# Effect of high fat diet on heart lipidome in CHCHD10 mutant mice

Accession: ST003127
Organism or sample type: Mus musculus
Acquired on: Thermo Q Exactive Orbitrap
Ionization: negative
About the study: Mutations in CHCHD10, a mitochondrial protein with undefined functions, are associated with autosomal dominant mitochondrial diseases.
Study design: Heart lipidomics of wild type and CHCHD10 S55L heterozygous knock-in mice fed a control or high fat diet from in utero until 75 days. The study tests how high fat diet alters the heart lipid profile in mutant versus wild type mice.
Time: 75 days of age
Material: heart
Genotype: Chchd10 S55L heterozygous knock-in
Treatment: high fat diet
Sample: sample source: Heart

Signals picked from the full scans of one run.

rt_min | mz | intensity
1.82 | 606.075 | 4.4e6
1.82 | 784.151 | 9.6e5
1.84 | 303.033 | 2.8e6
1.84 | 485.102 | 2.2e6
1.84 | 586.096 | 1.3e6
1.84 | 333.060 | 1.1e6
1.84 | 324.087 | 1.0e6
1.84 | 325.015 | 7.0e5
1.84 | 695.086 | 6.9e5
1.86 | 347.040 | 9.8e6
1.86 | 245.043 | 7.0e6
1.86 | 346.056 | 3.5e6
1.86 | 330.047 | 7.4e5
1.88 | 309.113 | 7.9e5
1.88 | 302.101 | 6.9e5
1.90 | 384.996 | 1.1e6
1.90 | 242.080 | 6.7e5
1.90 | 369.022 | 6.6e5
1.92 | 213.049 | 9.0e5
1.94 | 228.052 | 4.5e6
1.96 | 292.059 | 2.1e6
1.96 | 277.059 | 1.6e6
1.96 | 308.033 | 1.4e6
1.96 | 214.024 | 9.2e5
1.96 | 507.907 | 8.8e5
1.96 | 357.089 | 7.8e5
1.96 | 298.114 | 7.1e5
1.96 | 259.982 | 6.8e5
1.98 | 286.978 | 1.4e7
1.98 | 271.004 | 8.4e6
1.98 | 293.033 | 2.3e6
1.98 | 306.077 | 2.2e6
1.98 | 303.050 | 2.2e6
1.98 | 433.975 | 1.6e6
1.98 | 309.017 | 1.4e6
1.98 | 449.949 | 1.3e6
1.98 | 215.033 | 1.2e6
1.98 | 596.946 | 1.2e6
1.98 | 558.989 | 1.2e6
1.98 | 293.043 | 1.0e6
1.98 | 537.007 | 1.0e6
1.98 | 207.969 | 9.7e5
1.98 | 341.006 | 9.3e5
1.98 | 256.050 | 9.1e5
1.98 | 472.055 | 9.0e5
1.98 | 612.920 | 8.5e5
1.98 | 275.956 | 8.2e5
1.98 | 325.032 | 7.6e5
1.98 | 580.972 | 6.5e5
1.98 | 330.999 | 6.5e5
1.98 | 258.075 | 6.4e5
1.98 | 346.972 | 6.4e5
2.00 | 267.074 | 5.6e7
2.00 | 392.088 | 7.0e6
2.00 | 381.066 | 4.7e6
2.00 | 430.044 | 4.3e6
2.00 | 249.022 | 3.9e6
2.00 | 414.070 | 1.9e6
2.00 | 351.035 | 1.8e6
2.00 | 335.061 | 1.7e6
2.00 | 574.963 | 1.4e6
2.00 | 282.084 | 1.1e6
2.00 | 436.098 | 9.4e5
2.00 | 347.113 | 9.0e5
2.00 | 293.050 | 8.3e5
2.00 | 593.015 | 8.2e5
2.00 | 577.041 | 8.2e5
2.00 | 268.071 | 7.8e5
2.00 | 259.940 | 7.6e5
2.00 | 362.121 | 7.5e5
2.00 | 336.091 | 6.8e5
2.00 | 456.002 | 6.8e5
2.02 | 368.077 | 7.7e6
2.02 | 357.055 | 5.6e6
2.02 | 279.039 | 2.7e6
2.02 | 243.062 | 2.3e6
2.02 | 380.082 | 1.1e6
2.02 | 302.066 | 7.0e5
2.04 | 305.013 | 1.6e6
2.04 | 226.997 | 1.4e6
2.04 | 312.095 | 1.1e6
2.04 | 316.034 | 7.8e5
2.04 | 289.068 | 6.8e5
2.06 | 287.002 | 7.1e5
2.07 | 333.094 | 1.9e6
2.07 | 281.051 | 1.2e6
2.09 | 263.041 | 9.8e5
2.09 | 251.995 | 7.7e5
2.11 | 218.103 | 1.9e6
2.11 | 217.012 | 1.1e6
3.29 | 374.245 | 2.5e6
3.29 | 420.251 | 1.5e6
3.29 | 437.241 | 1.1e6
3.94 | 297.153 | 1.2e6
3.94 | 265.148 | 7.7e5
4.30 | 568.269 | 1.1e6
4.44 | 619.289 | 1.8e7
4.50 | 311.169 | 3.8e6
4.56 | 595.290 | 1.7e6
4.97 | 507.273 | 1.8e6
5.01 | 612.331 | 1.7e7
5.01 | 621.305 | 2.2e6
5.01 | 680.319 | 1.1e6
5.19 | 325.184 | 4.4e6
5.21 | 507.273 | 2.0e6
5.23 | 524.278 | 3.5e7
5.23 | 588.331 | 2.0e7
5.23 | 592.266 | 1.4e6
5.23 | 656.318 | 9.5e5
5.23 | 605.321 | 6.5e5
5.25 | 1067.611 | 9.9e5
5.25 | 1049.565 | 7.0e5
5.36 | 564.331 | 4.2e7
5.36 | 632.318 | 1.9e6
5.36 | 504.310 | 1.4e6
5.36 | 581.321 | 1.3e6
5.36 | 621.305 | 1.1e6
5.36 | 1083.663 | 1.1e6
5.36 | 616.303 | 7.6e5
5.36 | 554.302 | 7.6e5
5.36 | 1043.611 | 7.2e5
5.40 | 614.346 | 2.2e6
5.44 | 500.278 | 1.8e7
5.44 | 552.273 | 1.8e6
5.44 | 568.266 | 9.7e5
5.44 | 647.320 | 7.8e5
5.56 | 564.331 | 2.5e7
5.56 | 476.278 | 1.0e7
5.56 | 319.228 | 6.4e6
5.56 | 632.318 | 1.5e6
5.56 | 571.289 | 1.3e6
5.56 | 504.310 | 8.8e5
5.58 | 526.294 | 1.5e6
5.65 | 339.200 | 3.9e6
5.69 | 590.347 | 2.2e6
5.69 | 597.305 | 1.3e6
5.71 | 614.347 | 2.4e6
5.73 | 509.288 | 3.5e6
5.79 | 483.273 | 7.2e6
5.89 | 526.294 | 3.4e6
5.93 | 540.331 | 3.4e6
6.01 | 616.363 | 9.5e5
6.09 | 634.334 | 1.5e6
6.09 | 573.390 | 1.3e6
6.09 | 583.336 | 7.9e5
6.11 | 566.346 | 1.7e7
6.13 | 1061.679 | 9.5e5
6.15 | 460.283 | 1.1e6
6.17 | 540.331 | 7.4e7
6.17 | 1035.663 | 3.5e6
6.17 | 480.309 | 3.1e6
6.17 | 452.278 | 7.6e5
6.19 | 608.318 | 3.6e6
6.19 | 557.321 | 2.3e6
6.19 | 1103.651 | 9.0e5
6.19 | 592.303 | 8.6e5
6.19 | 676.306 | 7.1e5
6.21 | 528.310 | 1.5e6
6.26 | 1068.722 | 7.2e5
6.30 | 573.390 | 2.7e7
6.30 | 485.338 | 4.6e6
6.30 | 572.384 | 1.9e6
6.30 | 641.378 | 1.9e6
6.30 | 590.380 | 9.1e5
6.30 | 513.369 | 8.5e5
6.32 | 566.346 | 1.4e7
6.32 | 592.362 | 1.1e6
6.34 | 634.334 | 8.8e5
6.38 | 452.278 | 1.6e7
6.38 | 520.266 | 1.3e6
6.50 | 570.316 | 9.0e5
6.52 | 485.338 | 3.4e7
6.52 | 484.332 | 2.4e6
6.52 | 553.325 | 2.2e6
6.52 | 971.683 | 1.2e6
6.54 | 964.639 | 1.4e6
6.54 | 986.621 | 6.4e5
6.56 | 478.294 | 2.2e7
6.56 | 546.281 | 1.4e6
6.59 | 524.336 | 3.6e6
6.61 | 599.320 | 4.2e7
6.63 | 667.308 | 1.9e6
6.69 | 524.300 | 1.8e6
6.69 | 698.287 | 6.7e5
6.75 | 390.269 | 8.0e5
6.79 | 554.347 | 1.1e6
6.91 | 436.284 | 1.3e7
6.91 | 511.304 | 1.9e6
6.91 | 504.271 | 1.3e6
7.07 | 462.300 | 5.9e6
7.07 | 530.287 | 6.6e5
7.17 | 568.363 | 2.7e6
7.44 | 297.243 | 9.7e5
7.44 | 620.334 | 9.3e5
7.46 | 1108.715 | 7.4e5
7.48 | 1091.726 | 9.8e6
7.48 | 1159.713 | 1.8e6
7.49 | 568.362 | 1.6e8
7.49 | 508.341 | 5.5e6
7.49 | 636.349 | 4.5e6
7.49 | 480.309 | 4.3e6
7.49 | 585.352 | 2.8e6
7.49 | 558.333 | 1.8e6
7.59 | 704.337 | 9.0e5
7.61 | 485.069 | 1.6e6
7.63 | 557.108 | 8.1e5
7.79 | 1464.924 | 6.9e5
7.79 | 621.237 | 6.4e5
7.81 | 480.309 | 1.2e8
7.81 | 961.626 | 1.0e7
7.81 | 983.608 | 3.1e6
7.81 | 1003.674 | 7.8e5
7.82 | 548.297 | 4.8e6
7.84 | 578.287 | 9.0e5
7.86 | 565.288 | 1.9e6
7.86 | 616.284 | 1.1e6
7.94 | 327.233 | 1.7e6
8.41 | 303.233 | 2.0e6
8.49 | 464.315 | 1.0e7
8.51 | 532.302 | 1.2e6
8.80 | 279.233 | 7.5e5
9.24 | 923.508 | 1.8e6
9.32 | 465.305 | 7.7e6
9.32 | 550.283 | 8.0e5
9.32 | 533.292 | 7.8e5
9.53 | 923.508 | 1.7e6
9.84 | 923.508 | 3.5e6
9.84 | 945.489 | 7.6e5
11.46 | 817.505 | 6.4e5
11.51 | 923.508 | 1.8e6
12.01 | 854.500 | 6.4e5
12.34 | 769.504 | 3.0e6
12.58 | 830.500 | 1.1e6
12.77 | 881.521 | 8.1e5
13.69 | 898.562 | 1.7e6
13.69 | 824.546 | 6.8e5
13.79 | 881.520 | 1.4e6
13.79 | 769.504 | 1.3e6
13.95 | 848.546 | 6.3e5
14.03 | 771.519 | 7.6e6
14.03 | 839.506 | 8.4e5
14.15 | 806.498 | 7.1e5
14.19 | 745.550 | 1.7e6
14.25 | 1010.535 | 8.8e5
14.27 | 874.560 | 3.2e7
14.27 | 942.548 | 3.3e6
14.27 | 891.550 | 1.8e6
14.27 | 864.532 | 8.9e5
14.29 | 832.514 | 9.8e5
14.42 | 857.519 | 1.2e7
14.44 | 925.506 | 1.1e6
14.50 | 810.508 | 9.8e5
14.56 | 883.534 | 1.3e7
14.58 | 951.522 | 1.2e6
14.60 | 760.493 | 1.3e6
14.62 | 774.530 | 1.1e6
14.82 | 833.519 | 4.7e6
14.88 | 986.535 | 6.7e5
14.89 | 918.548 | 2.7e6
14.89 | 867.550 | 1.5e6
14.89 | 840.532 | 7.1e5
14.91 | 850.561 | 2.6e7
14.93 | 808.514 | 9.4e5
14.99 | 859.534 | 6.4e6
15.03 | 876.576 | 1.8e6
15.07 | 800.545 | 1.4e6
15.09 | 824.545 | 9.8e5
15.11 | 786.508 | 1.9e7
15.11 | 769.503 | 7.2e5
15.13 | 854.496 | 2.0e6
15.13 | 871.486 | 7.4e5
15.15 | 790.502 | 8.3e5
15.19 | 733.551 | 1.6e6
15.28 | 736.493 | 1.1e6
15.32 | 962.535 | 6.9e5
15.38 | 843.550 | 1.8e6
15.40 | 826.561 | 4.3e7
15.40 | 894.548 | 3.4e6
15.40 | 816.532 | 9.1e5
15.42 | 859.534 | 1.6e6
15.54 | 745.503 | 1.6e7
15.55 | 813.491 | 1.2e6
15.55 | 763.561 | 8.1e5
15.59 | 885.551 | 1.3e6
15.63 | 1195.732 | 1.0e6
15.65 | 871.534 | 2.3e6
15.67 | 771.518 | 2.0e6
15.69 | 1179.737 | 4.4e6
15.73 | 775.522 | 7.3e5
15.77 | 753.542 | 1.4e7
15.77 | 762.508 | 1.1e7
15.77 | 830.497 | 1.0e6
15.79 | 752.536 | 8.6e5
15.85 | 773.534 | 8.0e6
15.89 | 788.520 | 1.3e6
15.94 | 1205.752 | 1.1e6
16.02 | 850.560 | 2.0e8
16.02 | 918.548 | 5.0e6
16.02 | 867.550 | 2.7e6
16.02 | 790.537 | 1.4e6
16.04 | 840.532 | 1.9e6
16.08 | 740.546 | 2.4e7
16.08 | 739.541 | 1.4e6
16.08 | 1546.106 | 8.2e5
16.18 | 876.576 | 1.1e7
16.19 | 909.550 | 1.5e7
16.19 | 738.508 | 1.1e7
16.19 | 944.563 | 6.8e5
16.21 | 806.496 | 7.5e5
16.27 | 770.513 | 9.7e6
16.27 | 838.501 | 7.5e5
16.37 | 750.529 | 3.3e6
16.37 | 883.538 | 6.4e5
16.39 | 815.554 | 3.5e6
16.39 | 737.537 | 1.1e6
16.39 | 1450.133 | 1.0e6
16.41 | 747.566 | 5.5e7
16.41 | 764.556 | 2.1e6
16.41 | 687.540 | 1.4e6
16.45 | 902.592 | 6.9e5
16.46 | 1537.095 | 2.3e6
16.48 | 856.511 | 3.3e6
16.50 | 834.529 | 1.4e8
16.52 | 744.498 | 9.1e5
16.54 | 782.638 | 1.2e7
16.54 | 776.545 | 3.3e6
16.58 | 816.532 | 1.4e6
16.58 | 879.596 | 8.9e5
16.60 | 826.561 | 1.6e8
16.60 | 894.547 | 2.7e6
16.60 | 766.538 | 1.4e6
16.60 | 843.549 | 1.2e6
16.62 | 848.543 | 8.5e5
16.64 | 818.532 | 6.5e5
16.68 | 954.540 | 1.9e6
16.69 | 885.550 | 4.0e8
16.69 | 773.581 | 5.7e6
16.69 | 221.390 | 1.2e6
16.73 | 852.576 | 3.1e7
16.73 | 885.666 | 9.3e5
16.73 | 1544.070 | 9.0e5
16.75 | 953.537 | 2.9e6
16.79 | 855.588 | 9.9e5
16.79 | 1570.082 | 8.2e5
16.81 | 762.508 | 1.2e8
16.83 | 911.565 | 7.0e6
16.83 | 830.497 | 1.5e6
16.83 | 1526.022 | 1.3e6
16.85 | 1552.037 | 1.6e6
16.89 | 746.513 | 2.2e6
16.89 | 856.511 | 1.7e6
16.90 | 788.524 | 1.0e8
16.90 | 1578.054 | 1.2e6
16.92 | 1520.070 | 1.3e6
16.94 | 834.565 | 2.5e7
16.94 | 1546.084 | 3.6e6
16.94 | 742.539 | 2.1e6
16.94 | 819.551 | 1.5e6
16.94 | 876.576 | 1.0e6
16.94 | 1592.126 | 9.7e5
16.94 | 879.595 | 9.2e5
16.96 | 870.548 | 2.7e6
16.96 | 772.529 | 6.4e5
16.98 | 802.561 | 2.3e8
16.98 | 1560.122 | 5.4e6
16.98 | 792.533 | 2.4e6
16.98 | 200.642 | 6.6e5
17.02 | 721.503 | 1.3e6
17.04 | 861.550 | 5.5e7
17.04 | 810.529 | 3.2e7
17.04 | 1505.079 | 1.6e6
17.04 | 1568.090 | 9.8e5
17.06 | 747.518 | 7.8e7
17.06 | 1586.137 | 2.6e6
17.08 | 860.581 | 2.3e6
17.08 | 768.553 | 1.1e6
17.08 | 1496.042 | 8.5e5
17.11 | 828.576 | 1.1e8
17.11 | 896.564 | 2.4e6
17.11 | 864.575 | 1.5e6
17.11 | 1531.093 | 1.2e6
17.11 | 818.548 | 1.1e6
17.11 | 815.506 | 8.6e5
17.13 | 836.543 | 8.1e6
17.15 | 814.539 | 2.1e6
17.17 | 824.545 | 1.4e6
17.17 | 845.567 | 1.0e6
17.25 | 749.581 | 3.9e6
17.25 | 797.534 | 2.6e6
17.25 | 1522.083 | 6.4e5
17.27 | 878.592 | 2.0e6
17.31 | 738.508 | 6.6e7
17.31 | 806.496 | 1.8e6
17.31 | 1478.022 | 7.6e5
17.33 | 786.529 | 2.5e7
17.33 | 836.581 | 1.6e7
17.33 | 854.589 | 9.8e6
17.33 | 818.534 | 1.7e6
17.33 | 863.600 | 1.5e6
17.34 | 1504.038 | 9.0e5
